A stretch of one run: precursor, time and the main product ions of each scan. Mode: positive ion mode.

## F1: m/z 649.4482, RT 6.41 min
Mz = [91.0526,137.0926,141.0730,145.1014,153.0909,165.1325,182.1052,196.1381,197.1245,215.1253,217.1388,251.1259,251.1737,285.2150,295.2398,337.1064,363.2805,373.2252,393.1814,408.2042,425.2975,425.3429,449.2807,491.3022,612.3817,647.3447,647.4217,649.4457]
h = [53,52,52,69,53,53,56,62,59,58,55,61,52,52,52,70,56,66,52,55,59,57,54,62,52,62,189,999]

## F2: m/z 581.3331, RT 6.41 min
Mz = [109.0967,133.0923,163.1105,177.1098,183.0977,185.1374,186.0973,189.1634,195.1130,197.1238,207.1407,246.1146,280.1658,285.0994,301.2816,317.2146,320.1986,336.2072,365.1319,389.2190,393.2205,393.2678,400.1491,433.2908,498.5318,575.3117,579.3494,581.3357]
h = [295,226,226,430,284,314,281,343,248,310,310,233,255,255,237,226,284,237,295,248,387,299,230,241,222,230,769,999]

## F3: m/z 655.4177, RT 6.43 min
Mz = [117.0723,145.1042,159.0640,161.0987,177.1653,214.1160,239.1318,243.1771,255.1348,256.2151,279.1807,304.1576,307.1612,329.2109,362.2204,389.2316,421.2384,451.3143,453.3350,467.3120,469.3258,481.2980,482.3243,638.4211,639.4241,652.4586,653.3698,653.4237]
h = [372,423,438,377,489,449,428,438,398,438,739,428,581,433,423,479,372,597,449,464,612,377,444,418,556,398,530,999]

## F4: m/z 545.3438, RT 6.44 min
Mz = [107.0887,134.0912,135.0855,141.0900,150.0603,175.1123,188.1441,201.1696,221.1162,227.1240,235.1527,245.1333,247.1254,273.2063,319.2178,337.1973,355.2575,360.2630,363.2085,397.2405,413.2260,443.2994,447.2641,467.3085,520.8122,543.3217,543.3606,545.3446]
h = [89,74,94,82,69,94,70,87,82,85,75,106,88,95,107,74,74,80,77,71,91,77,86,124,69,144,171,999]

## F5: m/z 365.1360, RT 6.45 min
Mz = [111.0460,151.1126,153.0894,169.0843,169.1917,175.1479,177.1084,183.0827,185.1355,188.1096,191.1087,195.1175,200.1514,209.1561,223.1240,249.1430,263.1956,265.1772,266.1134,269.2244,307.1889,329.2841,341.2448,345.2823,347.2217,363.2509,363.3188,365.1353]
h = [59,65,69,53,59,43,74,54,77,54,55,229,68,74,55,47,68,76,43,53,49,57,41,42,54,719,150,999]

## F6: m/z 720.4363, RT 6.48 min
Mz = [99.0397,105.0710,119.0797,159.0816,175.1448,184.0732,218.0967,223.1256,227.1248,227.1739,251.1257,259.2099,355.2141,363.2422,369.2207,409.2010,414.2516,420.1910,427.2887,431.2854,443.2599,665.4340,701.3834,717.4014,717.4380,717.4854,718.4479,720.4412]
h = [36,37,51,45,49,999,43,36,62,38,44,40,36,68,46,36,46,37,36,36,37,41,35,36,55,99,58,371]

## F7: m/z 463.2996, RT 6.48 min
Mz = [95.0812,107.0817,109.0988,117.0861,163.1062,172.1031,179.1107,180.1449,183.0340,194.1284,207.1113,207.1453,213.0819,215.1781,219.0653,221.1377,227.2376,233.1527,281.1503,305.2385,334.1869,344.1516,345.2097,445.2809,446.3029,461.2884,461.3427,463.3044]
h = [146,186,174,125,140,130,192,202,151,207,176,148,148,143,133,140,202,179,197,192,128,130,140,192,130,634,212,999]

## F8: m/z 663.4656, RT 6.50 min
Mz = [121.1009,161.1351,167.1136,181.1196,184.0746,195.0866,207.1353,213.1109,219.1335,239.1297,245.1392,277.2225,291.1775,307.1590,331.1915,351.2086,365.1311,441.2967,454.3389,465.2869,469.3295,485.3346,627.4365,660.4404,661.3583,661.3914,661.4320,663.4650]
h = [31,36,29,24,163,28,27,31,24,24,30,25,26,25,30,27,52,28,28,32,34,25,26,32,27,27,81,999]

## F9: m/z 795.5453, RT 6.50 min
Mz = [175.1085,182.0620,191.0740,223.0900,223.1682,254.1711,256.1488,259.1728,261.1487,283.0141,321.1595,347.2167,450.2814,452.3096,469.3401,497.3430,534.3628,699.3523,759.5154,777.5001,791.4502,792.4434,792.5505,792.5979,793.4318,793.4835,793.5368,795.5462]
h = [24,18,21,18,22,23,20,20,19,18,18,37,17,22,18,27,21,19,17,24,19,22,20,18,31,58,49,999]

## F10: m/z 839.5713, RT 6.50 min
Mz = [82.0739,105.0684,168.1059,171.1184,173.1144,181.1067,184.0738,219.1780,223.1360,226.1696,227.1278,241.1506,243.1591,245.1449,259.1557,363.2584,391.2496,460.3140,465.3318,499.3516,581.3904,807.9827,820.5483,835.6121,836.0281,837.4955,837.5690,839.5705]
h = [16,17,18,18,16,15,30,15,16,19,26,30,16,20,15,19,17,18,15,16,16,16,16,22,25,33,18,999]

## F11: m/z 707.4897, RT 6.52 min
Mz = [169.1209,184.0700,190.0994,201.0825,209.1526,227.1260,257.1987,261.1511,267.1938,275.2010,278.2304,287.1474,363.2459,365.2591,382.2382,415.2324,499.2996,507.2823,517.3259,534.3205,589.3757,691.4021,691.4468,692.4493,704.4021,705.4059,705.4576,707.4908]
h = [10,15,11,11,16,20,11,9,11,11,10,13,13,11,9,13,10,10,14,10,9,13,10,12,12,31,26,999]

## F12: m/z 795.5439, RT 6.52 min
Mz = [81.0672,93.0716,161.1274,163.1069,165.0912,167.1031,184.0722,215.1271,223.1617,249.1504,252.1256,298.1725,307.1571,311.2400,329.2057,351.2570,395.2465,397.2742,432.2760,447.3053,592.3248,613.3261,620.4125,737.4000,793.4544,793.4963,793.5776,795.5445]
h = [10,12,10,12,10,11,29,12,13,11,11,10,12,10,11,13,12,11,10,11,13,11,10,12,19,25,16,999]

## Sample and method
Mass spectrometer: maXis
Run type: blank
Data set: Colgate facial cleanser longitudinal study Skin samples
